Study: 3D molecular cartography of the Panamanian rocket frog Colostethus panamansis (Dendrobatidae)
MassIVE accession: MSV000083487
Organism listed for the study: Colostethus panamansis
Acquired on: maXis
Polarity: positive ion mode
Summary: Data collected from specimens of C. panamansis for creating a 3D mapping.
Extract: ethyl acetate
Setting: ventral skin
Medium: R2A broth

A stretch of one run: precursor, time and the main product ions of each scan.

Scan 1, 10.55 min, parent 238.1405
95.0871 (4), 109.0640 (7), 109.1022 (3), 119.0822 (4), 135.1015 (6), 136.1086 (13), 148.0752 (9), 150.1235 (8), 159.1195 (3), 178.1220 (100), 179.1271 (26), 185.0442 (3), 187.9955 (3), 220.0094 (5)

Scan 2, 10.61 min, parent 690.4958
136.1294 (8), 183.1095 (8), 188.0709 (9), 237.2243 (9), 239.2338 (11), 280.2574 (9), 300.0426 (10), 312.1342 (9), 393.2208 (9), 414.1293 (12), 549.4886 (100), 550.4997 (44), 551.5151 (23), 552.4957 (11)

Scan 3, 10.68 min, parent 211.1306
109.0282 (6), 121.0969 (5), 126.0338 (10), 137.0828 (8), 139.0400 (6), 139.1169 (6), 149.1332 (8), 169.0763 (15), 169.1228 (11), 183.1432 (7), 193.0741 (15), 195.0789 (6), 209.1083 (5), 211.1325 (100)

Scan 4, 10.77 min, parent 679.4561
136.0635 (16), 145.0283 (7), 173.0786 (8), 181.0424 (7), 205.1123 (6), 287.1481 (10), 315.1328 (8), 335.2122 (7), 337.2347 (10), 365.1364 (6), 545.2685 (7), 591.2741 (13), 677.4393 (12), 679.4575 (100)

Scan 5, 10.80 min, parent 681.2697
131.0698 (6), 197.0822 (6), 249.9900 (7), 301.1583 (6), 321.2417 (7), 337.1033 (7), 349.1715 (6), 418.1501 (6), 422.1591 (7), 591.2872 (14), 635.2842 (8), 678.4453 (11), 679.4606 (29), 681.2753 (100)

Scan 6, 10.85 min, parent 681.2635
101.0722 (8), 155.0772 (7), 185.0418 (6), 229.0710 (7), 249.1815 (11), 267.7841 (8), 291.1846 (8), 323.1400 (7), 369.2346 (8), 414.1275 (7), 591.2820 (21), 636.2696 (8), 679.4630 (12), 681.2720 (100)

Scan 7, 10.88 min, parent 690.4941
127.1094 (5), 135.1220 (6), 184.1689 (7), 237.2152 (6), 238.2120 (7), 239.2363 (13), 249.1866 (5), 276.1390 (6), 300.1689 (5), 412.2078 (6), 549.4845 (100), 550.4912 (35), 551.4974 (28), 552.4984 (11)

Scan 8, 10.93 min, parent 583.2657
154.0515 (7), 166.0680 (7), 209.1322 (7), 213.1131 (10), 217.1191 (8), 223.1369 (10), 241.1400 (6), 296.0785 (7), 408.1302 (9), 440.2027 (7), 537.2661 (10), 558.0230 (8), 580.3264 (7), 583.2697 (100)

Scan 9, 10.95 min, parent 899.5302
184.1666 (18), 212.1658 (35), 242.1493 (22), 315.1699 (16), 333.1760 (29), 341.2101 (99), 429.2266 (12), 446.2602 (18), 454.2926 (100), 455.2936 (33), 484.2739 (12), 559.3537 (14), 567.3788 (41), 568.3833 (20)

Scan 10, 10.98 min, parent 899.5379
212.1651 (45), 242.1525 (22), 326.0603 (14), 333.1797 (32), 341.2058 (100), 342.2083 (29), 355.2331 (13), 356.2228 (21), 426.2965 (14), 454.2890 (67), 455.3049 (18), 567.3754 (49), 568.3732 (15), 593.5103 (15)

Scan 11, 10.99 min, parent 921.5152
134.0868 (78), 135.1149 (69), 246.9606 (86), 250.0855 (62), 299.0605 (82), 355.0690 (96), 429.0863 (72), 510.2485 (62), 581.3185 (100), 582.2192 (67), 633.4095 (62), 683.1465 (72), 711.1635 (64), 822.4500 (65)

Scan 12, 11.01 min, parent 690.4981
95.0841 (8), 121.0995 (5), 136.0464 (5), 167.1432 (5), 234.0759 (5), 237.2164 (6), 381.2128 (6), 382.1928 (5), 389.2688 (5), 549.2037 (4), 549.4882 (100), 550.4896 (40), 551.5038 (21), 552.5107 (9)

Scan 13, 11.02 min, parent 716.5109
95.0825 (11), 111.0809 (9), 305.0891 (7), 311.2517 (15), 340.2958 (11), 355.2536 (8), 381.2005 (17), 403.1598 (10), 563.5162 (8), 575.5021 (100), 576.5058 (34), 576.5575 (9), 577.5226 (39), 578.5172 (8)

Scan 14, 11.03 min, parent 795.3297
102.0520 (5), 125.1000 (5), 173.0818 (6), 272.9893 (5), 330.1531 (7), 365.1862 (6), 382.1992 (5), 383.0136 (5), 448.9891 (5), 705.3215 (8), 715.6595 (5), 749.3388 (9), 760.5739 (5), 795.3379 (100)

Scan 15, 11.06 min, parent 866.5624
152.0720 (7), 188.0900 (6), 223.0664 (7), 239.2336 (7), 268.0433 (6), 278.0341 (6), 304.0792 (12), 318.1510 (6), 488.1189 (6), 561.4872 (6), 563.5011 (100), 564.5046 (31), 565.5096 (8), 607.3723 (7)

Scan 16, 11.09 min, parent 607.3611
103.1254 (2), 319.1952 (2), 325.2062 (2), 335.1887 (6), 336.2037 (3), 363.1906 (10), 381.2026 (12), 382.2063 (5), 448.2774 (4), 476.2698 (2), 494.2851 (36), 495.2863 (8), 569.7454 (2), 607.3683 (100)

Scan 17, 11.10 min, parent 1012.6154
212.1614 (23), 242.1475 (13), 341.2078 (74), 342.2047 (20), 428.2451 (13), 454.2910 (100), 455.2983 (33), 549.4788 (20), 567.3741 (61), 568.3686 (29), 672.4348 (20), 764.4594 (26), 863.5336 (26), 864.5166 (15)

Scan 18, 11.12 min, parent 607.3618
212.1675 (2), 267.1628 (2), 321.2366 (3), 335.1948 (8), 336.1968 (2), 363.1837 (12), 381.2003 (20), 382.1980 (4), 448.2702 (4), 449.2881 (2), 476.2882 (3), 494.2810 (39), 495.2854 (12), 607.3666 (100)

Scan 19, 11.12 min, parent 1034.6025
102.0558 (7), 134.0421 (7), 185.1787 (7), 342.2032 (8), 405.1646 (6), 411.1105 (6), 454.2809 (10), 549.4817 (10), 575.5049 (6), 607.3765 (21), 629.3386 (9), 630.3442 (6), 749.2926 (6), 1034.6078 (100)

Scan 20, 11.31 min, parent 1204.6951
340.2805 (33), 469.3189 (26), 536.2759 (49), 570.3757 (25), 651.4266 (80), 652.4374 (60), 669.4362 (100), 670.4330 (26), 800.4788 (40), 869.5030 (40), 888.5169 (25), 982.5822 (74), 983.5845 (56), 1087.6313 (25)

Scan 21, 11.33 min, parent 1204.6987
340.2863 (17), 536.2675 (32), 570.3689 (33), 651.4328 (100), 652.4323 (31), 669.4435 (68), 670.4448 (34), 800.4904 (59), 801.4871 (37), 869.5081 (26), 870.5089 (17), 887.5118 (25), 982.5909 (39), 983.6006 (23)

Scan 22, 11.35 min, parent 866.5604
152.0636 (4), 170.0786 (4), 220.0383 (16), 221.0408 (4), 237.0794 (4), 239.2427 (9), 286.0720 (10), 288.1084 (4), 304.0813 (8), 563.5006 (100), 564.5053 (42), 565.5057 (10), 566.5073 (5), 567.4792 (6)

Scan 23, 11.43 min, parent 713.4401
147.0731 (16), 164.0066 (14), 184.1685 (21), 212.1637 (59), 215.1398 (16), 243.1367 (19), 260.1554 (18), 341.2035 (75), 426.2967 (13), 454.2840 (16), 455.2861 (12), 567.3902 (13), 575.5013 (100), 576.5102 (17)

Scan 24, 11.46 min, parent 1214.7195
368.3195 (24), 536.2756 (24), 580.4009 (31), 635.3422 (17), 679.4670 (62), 680.4680 (23), 700.3645 (16), 718.3809 (64), 810.4967 (15), 847.4302 (64), 848.4272 (34), 1196.7246 (31), 1197.7296 (36), 1214.7371 (100)

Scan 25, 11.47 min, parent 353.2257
99.0799 (6), 147.0938 (17), 159.0910 (14), 168.1046 (11), 173.1095 (24), 175.0873 (100), 176.0909 (11), 186.1074 (7), 189.1057 (12), 235.1349 (6), 263.1400 (12), 291.1305 (11), 309.1457 (13), 326.2161 (6)

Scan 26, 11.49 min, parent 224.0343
120.0434 (100), 121.0429 (10), 137.0518 (7), 138.0503 (6), 150.0346 (22), 164.0920 (6), 169.0296 (6), 178.0327 (98), 179.0380 (19), 179.1387 (7), 180.0324 (7), 205.1951 (9), 207.0311 (13), 209.0027 (6)

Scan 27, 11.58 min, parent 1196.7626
368.3152 (21), 518.3145 (23), 580.3959 (26), 679.4687 (51), 680.4750 (17), 700.4209 (45), 701.4390 (13), 811.4485 (15), 829.4657 (47), 830.4660 (34), 831.4738 (15), 1178.7626 (42), 1179.7717 (27), 1196.7720 (100)

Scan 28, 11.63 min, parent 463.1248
207.0261 (8), 211.0296 (12), 223.0646 (44), 225.0424 (98), 226.0431 (21), 227.0212 (15), 281.0505 (25), 283.0288 (11), 285.0143 (10), 299.0624 (100), 300.0643 (27), 301.0617 (16), 303.0182 (11), 356.0665 (8)

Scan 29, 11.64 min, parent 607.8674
115.0962 (15), 155.1150 (12), 173.1265 (20), 201.1196 (22), 205.1240 (13), 224.0354 (14), 256.1370 (18), 312.1527 (34), 340.3210 (100), 341.3159 (12), 368.3171 (49), 497.3529 (14), 580.3845 (24), 606.2224 (13)

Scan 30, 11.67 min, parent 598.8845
133.0867 (23), 159.1104 (15), 205.1226 (23), 213.0838 (20), 294.1443 (13), 296.1944 (14), 300.1905 (13), 321.2381 (21), 323.2640 (15), 330.1676 (15), 340.3215 (100), 368.3176 (33), 400.1950 (16), 580.3993 (25)

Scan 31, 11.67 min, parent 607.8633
173.1309 (19), 205.1136 (18), 213.0888 (14), 242.1550 (16), 294.1463 (16), 300.1419 (14), 300.1915 (17), 340.3224 (100), 341.3260 (32), 342.3248 (15), 368.3199 (47), 405.2355 (31), 409.2491 (14), 580.3983 (21)

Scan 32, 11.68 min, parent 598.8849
177.1122 (27), 201.1267 (31), 205.1180 (41), 284.1613 (17), 312.1526 (20), 319.2296 (22), 321.2405 (40), 326.1697 (17), 340.3219 (100), 341.3235 (28), 368.3116 (52), 369.3133 (25), 401.2336 (18), 415.2497 (18)

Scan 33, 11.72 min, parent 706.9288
120.0689 (12), 184.1690 (25), 212.1650 (49), 219.1323 (39), 296.2003 (12), 341.2047 (100), 342.2013 (15), 356.2312 (14), 454.2899 (66), 482.2954 (13), 562.4900 (11), 567.3685 (42), 599.3722 (13), 695.4277 (15)

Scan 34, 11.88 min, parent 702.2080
167.0555 (30), 223.0635 (47), 225.0407 (36), 281.0508 (16), 285.0106 (35), 299.0622 (89), 341.0133 (18), 355.0696 (100), 356.0647 (16), 357.0699 (36), 359.0281 (66), 361.0284 (22), 373.0898 (19), 429.0903 (26)

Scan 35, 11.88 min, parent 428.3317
99.0448 (90), 121.0972 (100), 123.1187 (58), 163.1471 (82), 164.1470 (57), 185.1142 (55), 187.0689 (52), 194.0435 (63), 208.1026 (52), 214.0128 (54), 286.0882 (51), 298.1691 (58), 319.3055 (86), 385.1601 (51)

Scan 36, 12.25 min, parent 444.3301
118.0800 (10), 119.0865 (15), 137.0946 (12), 139.0820 (10), 141.0484 (10), 153.0876 (10), 156.0993 (11), 161.0968 (10), 163.1291 (10), 229.0304 (11), 248.1290 (10), 255.1265 (12), 289.0895 (11), 444.3302 (100)

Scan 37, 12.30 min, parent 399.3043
120.9096 (8), 153.8678 (10), 163.0491 (7), 199.0094 (10), 208.1171 (9), 222.0826 (7), 230.1281 (8), 252.0164 (11), 291.1670 (15), 294.0866 (9), 336.2254 (18), 340.1871 (9), 354.1591 (10), 399.3071 (100)

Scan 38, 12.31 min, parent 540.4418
133.0901 (7), 176.9743 (6), 177.1143 (7), 196.0454 (9), 239.1455 (8), 281.2942 (10), 282.2801 (100), 283.2807 (25), 284.2879 (8), 299.3060 (20), 300.3068 (8), 327.2010 (8), 461.2711 (7), 463.2813 (7)

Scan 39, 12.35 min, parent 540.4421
133.0831 (20), 137.1814 (5), 177.1128 (10), 279.1615 (5), 281.2907 (11), 282.2432 (5), 282.2791 (100), 283.2804 (29), 299.3032 (17), 327.1960 (9), 461.2701 (9), 462.2883 (6), 485.2979 (7), 486.3074 (7)

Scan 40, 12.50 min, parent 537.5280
165.0233 (3), 267.0372 (4), 281.2956 (15), 282.2803 (100), 283.0277 (3), 283.2805 (24), 285.0232 (4), 299.3045 (14), 300.3015 (5), 310.3075 (3), 461.2671 (6), 462.2685 (4), 485.3093 (7)

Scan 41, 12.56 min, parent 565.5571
133.0786 (9), 201.1732 (8), 281.2935 (13), 282.2792 (100), 283.2845 (14), 300.2996 (10), 309.3245 (19), 310.3092 (95), 311.3153 (14), 327.3336 (29), 358.1454 (8), 459.3136 (8), 563.3498 (11), 565.5646 (9)

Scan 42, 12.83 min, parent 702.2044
167.0538 (14), 223.0630 (50), 224.0644 (17), 225.0417 (22), 281.0517 (14), 285.0105 (28), 299.0616 (56), 341.0194 (15), 355.0692 (100), 356.0690 (41), 359.0265 (50), 360.0316 (16), 371.1020 (24), 429.0857 (19)

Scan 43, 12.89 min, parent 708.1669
223.0661 (59), 225.0627 (42), 285.0114 (48), 299.0633 (61), 300.0632 (48), 355.0659 (60), 356.0705 (60), 357.0693 (100), 358.0705 (76), 359.0229 (40), 360.0275 (48), 361.0266 (73), 362.0306 (40), 708.1643 (63)

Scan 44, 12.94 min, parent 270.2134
112.0786 (7), 121.0748 (6), 126.1201 (9), 140.1053 (24), 141.0920 (7), 167.1152 (11), 168.1031 (22), 169.0815 (12), 207.1487 (34), 212.1253 (13), 225.1580 (100), 226.1437 (43), 227.1426 (6), 230.1425 (10)

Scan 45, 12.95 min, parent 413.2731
123.0789 (70), 181.0568 (68), 201.0931 (61), 212.1341 (61), 219.1742 (57), 232.1251 (66), 247.0641 (70), 247.2004 (57), 255.1252 (55), 273.0666 (78), 278.1109 (79), 301.1408 (100), 341.2743 (58), 411.3124 (86)

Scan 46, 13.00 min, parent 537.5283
193.0907 (3), 254.2469 (4), 281.2939 (25), 282.2386 (4), 282.2788 (100), 283.2818 (18), 285.0369 (4), 299.3039 (12), 300.3044 (7)

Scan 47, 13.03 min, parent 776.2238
153.1231 (14), 223.0649 (33), 252.2310 (21), 270.2407 (62), 281.0523 (23), 285.0036 (19), 286.0060 (20), 299.0591 (79), 355.0739 (100), 356.0703 (33), 357.0659 (19), 359.0257 (42), 371.1070 (23), 429.0859 (18)

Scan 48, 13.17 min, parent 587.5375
95.0854 (100), 121.0834 (82), 143.9990 (84), 169.0646 (78), 217.0854 (85), 262.9843 (95), 270.1398 (86), 273.0139 (75), 294.2483 (74), 303.0160 (81), 351.2053 (97), 385.1677 (76), 508.1660 (72), 526.0909 (80)

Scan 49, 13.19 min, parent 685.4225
113.1318 (61), 223.1999 (77), 241.1274 (69), 265.1507 (76), 269.1271 (63), 283.2587 (87), 342.1611 (62), 372.1993 (62), 467.3165 (67), 496.2753 (70), 497.2632 (70), 552.3316 (100), 556.2908 (67), 609.4088 (65)

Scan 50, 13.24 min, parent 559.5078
140.1464 (5), 171.0658 (6), 287.0057 (6), 300.0573 (5), 340.1804 (5), 373.0456 (5), 379.1993 (6), 459.4237 (6), 499.2504 (6), 514.3622 (5), 517.2854 (13), 531.1547 (5), 557.4580 (5), 559.5157 (100)

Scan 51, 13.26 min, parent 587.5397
101.0706 (51), 115.0750 (77), 136.0622 (48), 155.1085 (48), 219.1407 (48), 229.0470 (100), 255.1595 (56), 283.2590 (59), 335.2316 (55), 365.1522 (54), 431.3317 (51), 443.2855 (53), 494.0880 (51), 585.4211 (48)

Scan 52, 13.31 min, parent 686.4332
120.0746 (3), 130.0703 (3), 133.0813 (3), 134.0830 (3), 225.0626 (3), 233.1633 (3), 253.1160 (3), 311.3016 (3), 345.9700 (3), 359.0236 (4), 496.2723 (4), 497.2676 (4), 519.3611 (3), 686.4349 (100)

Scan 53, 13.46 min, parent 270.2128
109.0655 (8), 125.1165 (7), 126.0903 (16), 140.1039 (20), 158.1950 (7), 167.1193 (29), 168.1003 (49), 207.1503 (26), 224.1289 (16), 225.1577 (100), 226.1463 (23), 226.1674 (32), 230.1413 (9), 251.0826 (7)

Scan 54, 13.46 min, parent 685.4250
195.1003 (6), 239.1611 (5), 311.1525 (6), 325.1206 (6), 349.2577 (5), 355.0687 (8), 382.1902 (5), 383.1980 (5), 413.1160 (5), 419.2338 (4), 439.2005 (12), 553.3393 (9), 666.2126 (5), 685.4345 (100)

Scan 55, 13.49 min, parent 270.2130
98.0612 (8), 112.0744 (13), 113.0817 (8), 122.0983 (15), 126.0928 (22), 140.1049 (24), 167.1183 (28), 168.1022 (38), 179.1142 (13), 197.1060 (9), 207.1450 (22), 225.1595 (100), 226.1466 (17), 230.1417 (12)

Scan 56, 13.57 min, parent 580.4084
151.0731 (8), 151.1124 (11), 209.1138 (12), 238.0068 (8), 296.2672 (7), 310.3070 (8), 311.2625 (10), 337.1611 (10), 380.2353 (23), 391.0948 (9), 398.0751 (7), 537.5289 (7), 578.6602 (7), 580.4154 (100)

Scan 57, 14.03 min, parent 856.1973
216.9259 (10), 227.0323 (7), 247.9974 (8), 299.0719 (15), 301.0575 (16), 355.0696 (28), 356.0700 (19), 357.0659 (32), 359.0238 (11), 362.0248 (8), 371.0991 (13), 431.0832 (14), 432.0868 (9), 856.2037 (100)

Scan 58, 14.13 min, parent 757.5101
158.1031 (6), 216.9195 (18), 226.9479 (13), 227.0008 (7), 247.9960 (8), 282.9756 (7), 294.9322 (6), 352.8950 (29), 362.9249 (7), 420.8760 (12), 429.1261 (6), 488.8711 (9), 691.5172 (7), 757.5140 (100)

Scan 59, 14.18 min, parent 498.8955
158.9639 (96), 174.0047 (3), 204.9919 (3), 226.9503 (100), 227.0757 (3), 229.0374 (3), 247.9933 (13), 294.9420 (6), 305.1347 (4), 310.9814 (4), 460.9892 (3), 497.3517 (4)

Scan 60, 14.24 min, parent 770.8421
158.9643 (17), 226.9509 (100), 227.9559 (3), 294.9370 (7), 362.9258 (23), 430.9133 (14)

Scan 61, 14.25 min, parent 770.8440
158.9619 (18), 226.9504 (100), 227.9573 (4), 294.9364 (9), 362.9253 (23), 430.9126 (14)

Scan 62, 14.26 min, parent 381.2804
112.0753 (9), 126.0903 (19), 178.0872 (8), 206.1171 (7), 225.1590 (17), 234.1115 (25), 236.1277 (5), 263.1376 (9), 279.1673 (10), 291.1694 (55), 292.1740 (11), 336.2282 (81), 337.2289 (9), 381.2855 (100)

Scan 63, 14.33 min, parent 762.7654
131.0793 (8), 202.1199 (8), 328.1605 (10), 390.2037 (19), 471.1934 (9), 544.1646 (8), 568.1764 (10), 646.2575 (8), 675.2238 (8), 740.7646 (8), 741.2625 (16), 754.2662 (11), 755.2758 (8), 762.7720 (100)

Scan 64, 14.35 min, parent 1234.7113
140.0684 (72), 174.0348 (46), 193.0846 (63), 196.0197 (100), 376.0741 (59), 455.2901 (94), 551.9348 (48), 771.9750 (62), 776.6898 (52), 943.6474 (51), 955.8893 (47), 956.1060 (47), 1036.3098 (73), 1214.3341 (48)

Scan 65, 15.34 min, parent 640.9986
102.1137 (37), 129.0999 (48), 152.0594 (64), 219.0899 (34), 382.1991 (35), 426.1935 (38), 453.6744 (42), 533.6694 (42), 539.4382 (37), 551.9016 (35), 555.4123 (36), 556.7369 (34), 587.0046 (34), 602.0142 (100)

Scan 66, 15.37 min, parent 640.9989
167.0793 (85), 226.1236 (52), 247.1285 (41), 306.1996 (39), 461.1223 (37), 482.2190 (35), 496.0113 (39), 540.0117 (58), 560.1626 (36), 561.4761 (36), 582.7783 (36), 593.0547 (38), 602.0190 (100), 607.0554 (39)

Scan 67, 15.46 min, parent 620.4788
289.9428 (8), 331.9521 (13), 351.9589 (8), 353.9566 (5), 393.9719 (19), 413.9754 (12), 415.9729 (13), 455.9860 (20), 457.9785 (7), 475.9910 (20), 477.9891 (35), 540.0057 (100), 541.0052 (9), 558.0169 (27)

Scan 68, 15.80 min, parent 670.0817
110.0712 (13), 112.0475 (13), 120.0780 (10), 127.0344 (11), 136.0608 (13), 152.0551 (100), 153.0522 (18), 186.1177 (11), 345.4176 (11), 540.0001 (14), 599.0474 (12), 619.0997 (11), 622.0309 (65), 623.0327 (16)

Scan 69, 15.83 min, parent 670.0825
152.0571 (100), 153.0396 (12), 166.0964 (10), 198.1145 (7), 201.1236 (10), 217.0889 (10), 223.1597 (8), 225.0872 (10), 527.2571 (8), 537.2518 (7), 579.5820 (9), 622.0325 (28), 645.4670 (8), 663.9168 (7)

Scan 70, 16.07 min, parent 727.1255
103.0393 (6), 136.0583 (10), 152.0558 (100), 234.0189 (5), 364.0658 (22), 365.0637 (9), 368.1732 (6), 438.0316 (6), 476.1744 (5), 559.1667 (5), 620.2672 (6), 622.0195 (7), 630.8939 (7), 669.1146 (5)

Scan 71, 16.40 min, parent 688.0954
97.0266 (10), 136.0600 (9), 152.0574 (100), 152.9474 (6), 183.1467 (6), 201.1366 (5), 236.0788 (6), 236.1109 (6), 254.0635 (6), 256.9805 (5), 364.0705 (24), 526.4303 (5), 570.2202 (7), 644.3314 (6)

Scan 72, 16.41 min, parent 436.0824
110.0355 (7), 110.0645 (6), 152.0645 (6), 158.0428 (5), 171.1132 (5), 178.0739 (100), 179.0748 (9), 224.0804 (85), 225.0805 (6), 243.0311 (5), 305.9921 (15), 326.0882 (5), 387.1485 (5), 402.0122 (7)

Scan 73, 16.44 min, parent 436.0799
111.0442 (8), 149.0662 (9), 150.0163 (7), 152.0573 (11), 152.0891 (8), 164.9949 (7), 178.0272 (6), 178.0721 (94), 208.1211 (6), 224.0778 (100), 225.0798 (25), 246.1145 (6), 271.1452 (6), 356.0726 (7)

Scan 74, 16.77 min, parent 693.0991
113.0368 (7), 137.0655 (8), 152.0546 (12), 208.0842 (6), 314.9705 (9), 334.9507 (7), 347.0276 (10), 425.1166 (8), 475.9409 (8), 501.1043 (9), 540.0176 (6), 542.0532 (9), 622.0320 (100), 623.0405 (15)

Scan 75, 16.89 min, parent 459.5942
97.0291 (14), 112.0504 (15), 135.0312 (9), 136.0605 (81), 137.0612 (10), 152.0559 (100), 153.0555 (8), 162.0318 (6), 209.0876 (5), 250.0910 (9), 265.0728 (5), 306.0338 (5), 347.0193 (5), 348.0729 (29)

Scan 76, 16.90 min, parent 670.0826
97.0073 (5), 136.0625 (5), 138.9708 (5), 152.0560 (100), 176.9917 (7), 312.9240 (5), 324.0567 (5), 362.0021 (6), 420.0850 (14), 598.0374 (6), 622.0327 (36), 623.0153 (8), 623.0382 (10), 641.2805 (6)

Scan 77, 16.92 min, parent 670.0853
97.0271 (6), 135.0300 (4), 152.0552 (100), 153.0600 (5), 176.9928 (6), 307.0350 (4), 326.0531 (4), 338.9670 (4), 405.0734 (4), 502.2123 (4), 539.9946 (4), 622.0289 (52), 623.0291 (17), 635.9092 (4)

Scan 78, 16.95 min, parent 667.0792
97.0300 (5), 127.0416 (7), 127.0989 (5), 135.0251 (14), 152.0554 (72), 167.9380 (5), 174.0312 (5), 307.0306 (8), 364.0641 (7), 539.9894 (6), 589.3073 (6), 622.0281 (100), 647.9950 (5), 662.2880 (7)

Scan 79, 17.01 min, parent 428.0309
97.0273 (9), 135.0124 (7), 136.0365 (10), 136.0617 (100), 140.0681 (7), 152.0558 (27), 154.1037 (7), 179.1836 (8), 202.0689 (6), 275.0739 (7), 330.0585 (9), 349.0498 (7), 368.9474 (7), 412.2058 (6)

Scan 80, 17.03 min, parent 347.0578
108.0438 (8), 110.0421 (6), 130.0484 (9), 135.0357 (14), 136.0606 (32), 137.0655 (10), 152.0561 (100), 153.0575 (9), 175.9919 (8), 195.0306 (6), 210.8831 (7), 251.1423 (7), 256.0712 (6), 256.9293 (6)

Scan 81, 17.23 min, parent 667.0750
112.0506 (6), 136.0227 (4), 150.0742 (5), 152.0571 (54), 226.0769 (5), 292.1441 (5), 329.9866 (4), 415.9622 (7), 453.9257 (4), 540.0056 (7), 558.0545 (6), 587.3693 (4), 622.0288 (100), 623.0345 (16)

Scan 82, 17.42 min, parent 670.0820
111.9203 (11), 112.0504 (7), 148.0740 (6), 152.0558 (100), 176.9988 (7), 289.9880 (7), 307.0260 (6), 384.0455 (8), 420.0755 (6), 521.8579 (7), 540.0095 (11), 570.0554 (6), 622.0402 (54), 623.0363 (18)

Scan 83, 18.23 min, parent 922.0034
142.9430 (8), 413.9479 (4), 461.9481 (5), 462.0253 (5), 507.8464 (6), 567.0933 (6), 574.1597 (4), 574.9948 (7), 577.9763 (6), 611.0871 (5), 922.0026 (100)

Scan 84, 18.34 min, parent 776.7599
131.0807 (6), 202.1194 (7), 289.1496 (8), 390.1927 (9), 500.1855 (8), 744.7723 (6), 745.7703 (23), 746.2648 (10), 758.7591 (7), 767.7606 (21), 768.2634 (20), 768.7620 (6), 769.2531 (7), 776.7711 (100)

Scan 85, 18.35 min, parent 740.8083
112.0488 (47), 131.0836 (100), 159.0786 (41), 202.1207 (79), 242.1079 (41), 289.1528 (90), 390.2139 (78), 587.7255 (45), 596.7420 (45), 622.0375 (53), 622.7439 (46), 631.2372 (40), 631.7587 (42), 676.2732 (51)

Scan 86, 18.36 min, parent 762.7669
131.0810 (8), 136.0683 (6), 202.1182 (10), 217.0803 (7), 289.1433 (7), 390.1960 (15), 472.1818 (8), 731.7535 (7), 740.7555 (13), 741.2576 (8), 753.2599 (9), 753.7614 (9), 754.2570 (6), 762.7756 (100)

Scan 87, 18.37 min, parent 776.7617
148.0634 (12), 152.0555 (16), 189.0915 (12), 202.1184 (23), 289.1501 (15), 390.1993 (14), 736.7397 (13), 745.7668 (25), 746.2567 (13), 759.2728 (14), 767.7763 (20), 768.7770 (28), 775.2571 (14), 776.7676 (100)

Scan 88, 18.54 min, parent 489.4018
136.0601 (8), 161.0178 (6), 164.9177 (5), 197.1259 (5), 236.0749 (5), 272.0870 (7), 276.0704 (11), 276.1053 (6), 286.0349 (6), 372.3080 (6), 426.3335 (6), 444.3517 (100), 445.3563 (12), 446.3507 (18)

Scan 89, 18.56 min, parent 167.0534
108.0405 (18), 109.0643 (17), 120.0824 (42), 124.0380 (20), 124.0750 (20), 124.0893 (21), 133.0144 (50), 139.1036 (17), 148.0868 (15), 148.1084 (16), 149.0454 (41), 151.0239 (100), 167.0553 (80)

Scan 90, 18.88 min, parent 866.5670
164.9193 (7), 183.0876 (5), 201.0396 (5), 209.1168 (8), 220.0367 (11), 289.1228 (5), 316.0757 (5), 359.1993 (6), 563.5040 (100), 564.5103 (27), 565.5275 (6), 567.5037 (6), 622.0351 (6), 866.5748 (6)

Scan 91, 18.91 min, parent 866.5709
188.0933 (18), 203.1392 (8), 268.0564 (9), 304.0751 (14), 305.0803 (10), 529.1786 (8), 563.5003 (100), 564.5104 (42), 565.5011 (17), 566.4725 (9), 567.5104 (9), 573.9965 (9), 771.3238 (8), 863.3639 (9)
